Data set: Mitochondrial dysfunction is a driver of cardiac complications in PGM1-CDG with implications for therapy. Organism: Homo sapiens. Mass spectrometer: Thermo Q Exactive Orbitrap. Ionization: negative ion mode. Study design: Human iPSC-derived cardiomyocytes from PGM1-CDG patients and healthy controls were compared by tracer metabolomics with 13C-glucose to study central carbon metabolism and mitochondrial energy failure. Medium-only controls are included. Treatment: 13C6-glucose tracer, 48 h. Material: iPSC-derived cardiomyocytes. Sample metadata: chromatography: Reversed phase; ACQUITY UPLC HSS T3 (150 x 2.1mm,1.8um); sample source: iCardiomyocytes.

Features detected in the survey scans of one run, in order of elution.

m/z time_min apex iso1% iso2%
324.254 29.67 1.1e6 20 -
326.187 29.68 5.1e6 - -
352.249 29.68 1.5e6 24 -
421.307 29.69 1.2e6 23 -
362.254 29.72 3.0e6 20 -
205.160 29.73 7.5e6 14 -
165.041 29.73 6.3e5 - -
141.017 29.74 8.9e6 - -
439.318 29.74 1.3e6 26 -
269.187 29.74 6.0e5 - -
379.296 29.75 1.1e6 25 -
346.249 29.76 1.7e6 23 -
130.944 29.77 1.3e7 - -
428.313 29.78 1.1e6 21 -
414.286 29.79 8.6e5 - -
498.355 29.79 5.3e5 - -
213.075 29.79 4.8e5 - -
380.280 29.80 5.8e6 21 -
320.259 29.80 6.0e5 - -
192.139 29.81 8.1e5 - -
413.302 29.82 1.5e7 25 3
139.077 29.82 2.6e6 9 -
399.286 29.82 1.1e6 23 -
213.197 29.82 5.2e5 - -
130.944 29.83 1.4e7 - -
272.223 29.83 3.3e6 15 -
389.257 29.83 1.5e6 17 34
422.339 29.84 6.0e5 - -
482.360 29.84 5.1e5 - -
168.176 29.84 4.8e5 - -
296.223 29.85 2.4e6 18 -
284.223 29.87 6.1e6 15 -
330.228 29.88 1.1e6 - -
340.249 29.88 1.1e6 - -
320.199 29.88 5.8e5 - -
653.302 29.88 5.8e5 41 -
400.307 29.90 4.8e6 21 -
247.170 29.90 4.8e5 - -
429.334 29.91 1.7e6 27 -
407.291 29.91 9.5e5 24 -
347.270 29.91 7.1e5 - -
461.152 29.92 3.7e6 - -
129.056 29.92 2.1e6 - -
453.334 29.92 1.9e6 28 -
227.213 29.92 7.4e5 - -
297.254 29.93 1.3e6 18 -
441.297 29.93 1.1e6 23 -
130.944 29.94 1.2e7 1 -
433.307 29.94 1.8e6 27 -
424.343 29.94 1.6e6 28 -
402.286 29.94 4.9e5 - -
500.371 29.94 4.7e5 - -
421.380 29.95 2.2e6 27 -
462.152 29.95 6.7e5 - -
337.205 29.95 6.0e5 - -
397.307 29.96 2.6e6 23 -
130.944 29.98 1.2e7 - -
371.291 29.98 2.4e6 21 -
337.286 30.00 1.3e6 23 -
335.270 30.00 1.1e6 24 -
424.307 30.00 8.8e5 25 -
362.269 30.00 7.3e5 - -
550.460 30.02 1.1e6 34 -
391.332 30.02 4.6e5 - -
485.360 30.04 1.1e6 29 -
339.199 30.05 1.7e7 21 -
249.186 30.05 1.7e6 - -
453.370 30.05 1.2e6 28 -
130.944 30.06 1.2e7 - -
531.318 30.06 5.8e5 - -
505.302 30.07 2.2e6 26 -
320.259 30.09 8.8e5 21 -
380.280 30.10 1.1e7 24 3
483.344 30.10 1.2e6 - -
376.270 30.11 3.1e6 36 7
368.280 30.11 1.4e6 19 -
413.338 30.11 1.2e6 26 -
356.235 30.11 6.3e5 - -
366.265 30.11 6.3e5 - -
353.317 30.11 6.0e5 - -
463.149 30.11 5.0e5 - -
401.131 30.12 1.7e6 18 15
467.350 30.12 1.2e6 33 -
437.108 30.12 6.3e5 - -
130.944 30.13 1.3e7 - -
271.228 30.13 3.2e6 17 12
272.223 30.13 2.7e6 14 -
212.166 30.13 2.0e6 14 -
341.195 30.14 7.9e5 - -
653.302 30.15 7.5e5 - -
484.376 30.15 5.7e5 - -
299.234 30.16 4.1e6 16 -
212.070 30.16 4.9e5 - -
369.275 30.17 2.1e6 22 -
429.297 30.17 1.3e6 21 -
342.264 30.17 1.2e6 18 -
251.346 30.17 6.0e5 - -
238.343 30.17 3.0e6 - -
455.328 30.18 7.2e5 35 -
234.186 30.19 5.1e5 - -
405.287 30.20 2.0e6 22 -
225.186 30.20 1.1e6 - -
142.124 30.21 3.6e6 10 -
197.155 30.21 1.9e6 14 -
376.262 30.21 1.2e6 21 33
249.337 30.21 8.6e5 - -
239.346 30.21 5.7e5 - -
340.285 30.21 5.1e5 - -
365.281 30.22 1.8e6 27 -
481.329 30.22 1.2e6 30 -
237.337 30.22 1.1e6 - -
405.312 30.22 7.5e5 - -
283.239 30.23 4.4e6 17 -
250.343 30.23 3.6e6 - -
417.210 30.23 1.3e6 24 -
386.291 30.23 9.7e5 21 59
212.071 30.23 4.7e5 - -
393.312 30.26 2.1e6 25 -
493.329 30.26 6.7e5 29 -
299.259 30.27 1.4e6 23 -
319.227 30.27 1.3e6 24 -
442.292 30.27 6.1e5 - -
411.286 30.28 8.2e5 28 -
487.355 30.28 5.8e5 - -
130.944 30.29 1.1e7 - -
213.186 30.29 1.1e6 - -
384.254 30.29 5.2e5 - -
212.080 30.29 4.8e5 - -
284.223 30.30 6.2e6 16 -
345.194 30.30 6.5e5 - -
441.370 30.31 7.6e5 - -
431.313 30.32 1.3e6 28 -
351.253 30.32 6.5e5 - -
416.302 30.33 2.0e6 26 -
406.296 30.33 6.4e5 - -
220.147 30.33 4.7e5 - -
114.093 30.34 2.3e6 - -
368.328 30.35 2.0e6 25 -
428.350 30.36 4.1e6 24 -
196.171 30.36 2.1e6 14 -
408.359 30.38 5.3e5 - -
481.402 30.39 6.1e5 29 -
354.264 30.40 5.9e6 20 -
468.381 30.40 6.7e5 - -
426.370 30.40 5.4e5 - -
397.307 30.41 1.3e6 23 -
381.275 30.42 5.5e5 - -
564.476 30.42 5.1e5 37 -
415.354 30.43 1.2e6 26 -
417.333 30.43 1.2e6 28 -
391.274 30.44 1.2e6 18 34
158.119 30.47 1.3e7 10 -
227.213 30.47 6.6e6 14 -
427.318 30.47 5.0e6 24 3
403.273 30.47 8.9e5 - -
415.318 30.48 1.2e7 25 -
401.302 30.48 1.4e6 23 -
139.077 30.48 1.3e6 - -
304.228 30.48 1.2e6 23 -
496.412 30.50 2.8e6 33 -
213.075 30.51 5.3e5 - -
248.202 30.52 2.4e6 19 -
486.392 30.52 7.6e5 - -
413.375 30.53 5.2e6 25 4
335.270 30.53 1.1e6 24 -
240.233 30.53 8.5e5 - -
471.381 30.53 6.9e5 - -
272.223 30.54 1.2e6 16 -
403.296 30.54 9.2e5 27 -
425.338 30.54 7.4e5 28 -
463.318 30.55 1.7e6 29 -
434.303 30.56 6.3e5 - -
340.285 30.56 5.0e5 - -
501.355 30.58 9.4e5 25 26
123.012 30.58 5.8e5 - -
469.365 30.59 1.6e6 31 -
409.343 30.59 8.0e5 - -
421.307 30.62 2.4e6 26 -
353.280 30.63 1.8e6 20 -
486.428 30.63 5.5e5 35 -
423.359 30.65 7.2e5 29 -
115.921 30.66 1.6e7 - -
526.460 30.66 1.3e6 33 -
378.337 30.67 4.5e6 26 -
346.286 30.67 5.4e5 - -
213.186 30.67 5.1e5 - -
438.359 30.68 1.6e7 27 4
130.944 30.68 9.9e6 - -
251.202 30.68 3.8e6 17 -
172.098 30.68 3.2e6 9 -
424.343 30.68 7.3e5 - -
212.166 30.68 2.1e6 - -
338.269 30.68 9.3e5 24 -
369.275 30.70 1.6e6 - -
239.202 30.70 4.7e5 - -
108.996 30.71 1.4e6 - -
125.097 30.71 5.1e5 - -
403.318 30.72 6.6e5 - -
324.254 30.72 4.7e5 - -
499.339 30.73 7.1e5 - -
490.281 30.73 4.9e5 - -
401.338 30.75 1.1e6 41 -
356.299 30.75 6.1e5 - -
489.278 30.76 1.6e6 - -
484.384 30.76 8.9e5 - -
432.385 30.77 1.1e6 34 -
414.314 30.77 1.0e6 - -
100.934 30.78 5.5e6 - -
509.765 30.78 9.7e5 - -
530.370 30.78 9.0e5 - -
130.944 30.79 1.5e7 - -
633.716 30.79 5.0e6 - -
483.381 30.79 2.8e6 - -
678.737 30.79 2.1e6 42 -
254.924 30.79 1.3e6 - -
350.358 30.79 1.3e6 - -
632.710 30.79 1.2e6 - -
414.500 30.79 1.2e6 - -
701.734 30.79 1.1e6 - -
145.014 30.79 1.1e6 - -
290.347 30.79 9.8e5 - -
664.722 30.79 8.9e5 54 -
554.455 30.79 6.7e5 - -
612.691 30.79 5.9e5 - -
598.675 30.79 5.1e5 - -
608.660 30.79 4.8e5 - -
586.646 30.80 1.5e7 33 -
300.376 30.80 5.6e6 25 -
364.374 30.80 1.9e6 - -
253.821 30.80 1.3e6 - -
255.556 30.80 9.1e5 - -
255.252 30.80 7.0e5 - -
578.532 30.80 7.0e5 - -
694.695 30.80 5.6e5 - -
298.364 30.80 5.4e5 - -
329.402 30.80 5.0e5 - -
85.030 30.80 4.7e5 - -
313.385 30.81 8.0e6 - -
531.732 30.81 2.3e6 - -
257.378 30.81 2.2e6 - -
610.675 30.81 2.0e6 47 -
299.370 30.81 1.9e6 - -
467.454 30.81 7.2e5 - -
521.591 30.81 6.6e5 - -
663.737 30.81 6.5e5 - -
468.381 30.81 6.2e5 - -
699.725 30.81 5.8e5 - -
239.060 30.81 5.3e5 - -
506.731 30.82 8.7e6 - -
250.346 30.82 7.8e6 - -
585.640 30.82 4.0e6 - -
600.662 30.82 4.0e6 43 12
287.368 30.82 2.8e6 22 -
312.379 30.82 2.1e6 - -
634.720 30.82 2.0e6 - -
504.718 30.82 1.1e6 - -
893.648 30.82 9.2e5 - -
286.362 30.82 8.3e5 - -
773.679 30.82 7.7e5 - -
349.352 30.82 5.9e5 - -
247.327 30.82 5.3e5 - -
537.586 30.82 5.0e5 - -
311.373 30.82 4.9e5 - -
413.497 30.83 4.6e6 - -
249.340 30.83 3.0e6 18 -
505.725 30.83 2.3e6 - -
382.296 30.83 2.2e6 24 -
577.654 30.83 2.0e6 38 -
759.664 30.83 1.8e6 54 -
412.491 30.83 1.4e6 - -
530.726 30.83 1.4e6 - -
248.333 30.83 9.3e5 - -
512.759 30.83 8.9e5 - -
576.648 30.83 7.8e5 - -
337.377 30.83 7.3e5 - -
255.558 30.83 7.0e5 - -
413.375 30.84 6.5e6 26 -
376.321 30.84 8.7e5 - -
698.295 30.84 6.8e5 - -
609.669 30.84 6.6e5 - -
240.233 30.84 5.9e5 - -
214.082 30.84 5.0e5 - -
564.475 30.84 5.0e5 - -
335.367 30.85 1.6e6 - -
725.726 30.85 7.8e5 - -
255.363 30.85 6.5e5 - -
596.696 30.85 6.4e5 45 -
483.539 30.85 5.8e5 - -
286.238 30.85 5.5e5 - -
745.648 30.85 5.5e5 52 -
346.238 30.85 4.8e5 - -
254.365 30.86 1.6e7 - -
336.374 30.86 4.2e6 - -
532.735 30.86 6.0e5 - -
598.649 30.86 5.6e5 - -
443.304 30.86 5.4e5 - -
271.228 30.86 4.7e5 - -
519.381 30.86 4.6e5 - -
588.653 30.87 9.0e5 - -
253.194 30.87 8.6e5 - -
584.634 30.87 8.3e5 - -
662.706 30.87 5.3e5 - -
482.580 30.88 7.5e5 31 -
509.765 30.89 9.3e5 - -
254.378 30.90 1.1e7 9 -
227.202 30.90 7.3e6 16 -
254.380 30.90 5.8e6 17 -
253.372 30.90 3.2e6 - -
253.374 30.90 1.7e6 - -
255.381 30.90 1.6e6 - -
363.367 30.90 7.6e5 - -
509.769 30.90 6.4e5 - -
252.366 30.90 6.4e5 - -
778.707 30.90 5.7e5 44 -
529.719 30.90 5.1e5 - -
442.365 30.90 4.9e5 - -
280.158 30.90 4.7e5 - -
210.150 30.91 7.8e6 - -
100.934 30.91 6.1e6 - -
132.924 30.91 3.0e6 - -
700.732 30.91 1.7e6 - -
599.656 30.91 1.6e6 - -
187.098 30.91 6.5e5 - -
130.944 30.92 1.4e7 2 -
254.384 30.92 1.8e6 - -
318.243 30.93 1.2e7 20 2
353.269 30.93 1.6e6 24 -
573.623 30.93 7.4e5 - -
254.265 30.94 9.2e5 - -
253.821 30.94 6.3e5 - -
650.519 30.94 5.6e5 57 -
254.924 30.94 4.7e5 - -
73.030 30.95 2.0e6 - -
558.421 30.95 1.1e6 - -
301.217 30.95 9.0e5 - -
152.035 30.95 5.3e5 - -
455.422 30.96 6.6e5 37 -
643.675 30.98 1.0e6 41 -
448.318 30.99 3.3e6 24 -
424.273 30.99 4.7e5 - -
388.296 31.00 2.2e6 30 -
255.369 31.00 5.0e5 - -
455.349 31.01 8.8e5 21 -
469.402 31.02 4.7e5 37 -
397.307 31.05 1.8e6 23 -
130.944 31.06 1.1e7 - -
339.301 31.07 2.3e6 22 -
299.259 31.07 6.0e5 - -
212.070 31.07 5.7e5 - -
383.174 31.08 4.0e6 10 -
212.071 31.08 5.7e5 - -
454.365 31.08 5.7e5 - -
485.360 31.08 5.0e5 - -
443.349 31.08 5.8e5 - -
415.318 31.09 5.3e6 23 4
355.296 31.09 4.0e6 24 -
424.343 31.09 1.4e6 28 -
415.354 31.09 8.1e5 - -
394.344 31.09 6.1e5 - -
378.337 31.10 7.7e6 23 3
141.017 31.10 5.8e6 - -
414.314 31.10 1.7e6 - -
416.311 31.10 4.7e5 31 -
530.371 31.11 6.7e5 - -
481.402 31.12 1.0e6 32 -
323.153 31.13 9.3e5 - -
171.103 31.13 5.7e5 - -
212.080 31.15 4.9e5 - -
125.097 31.15 4.9e5 - -
759.664 31.17 1.6e6 47 14
578.491 31.17 6.8e5 37 -
413.302 31.17 6.5e5 20 -
773.680 31.17 5.6e5 60 -
484.376 31.17 5.3e5 - -
254.249 31.18 3.6e6 16 -
314.270 31.19 9.3e5 - -
212.071 31.19 5.5e5 - -
253.217 31.22 8.1e6 18 2
130.944 31.23 1.2e7 - -
253.365 31.23 4.6e6 - -
439.318 31.23 1.3e6 24 -
253.365 31.26 4.2e6 - -
447.344 31.27 7.7e5 26 -
454.354 31.27 6.4e5 37 -
411.323 31.28 7.0e5 - -
556.387 31.29 1.5e6 34 -
212.071 31.30 6.5e5 - -
130.944 31.31 1.1e7 - -
269.260 31.31 5.3e5 - -
395.364 31.32 1.5e6 25 -
455.386 31.33 1.0e7 27 4
431.341 31.33 1.1e6 28 32
532.390 31.33 5.1e5 32 33
460.318 31.33 4.7e5 - -
238.218 31.33 7.6e5 - -
556.434 31.33 7.0e5 33 -
341.280 31.33 6.9e5 22 -
170.119 31.34 2.6e6 - -
387.322 31.36 5.5e6 25 -
327.232 31.36 1.2e6 24 18
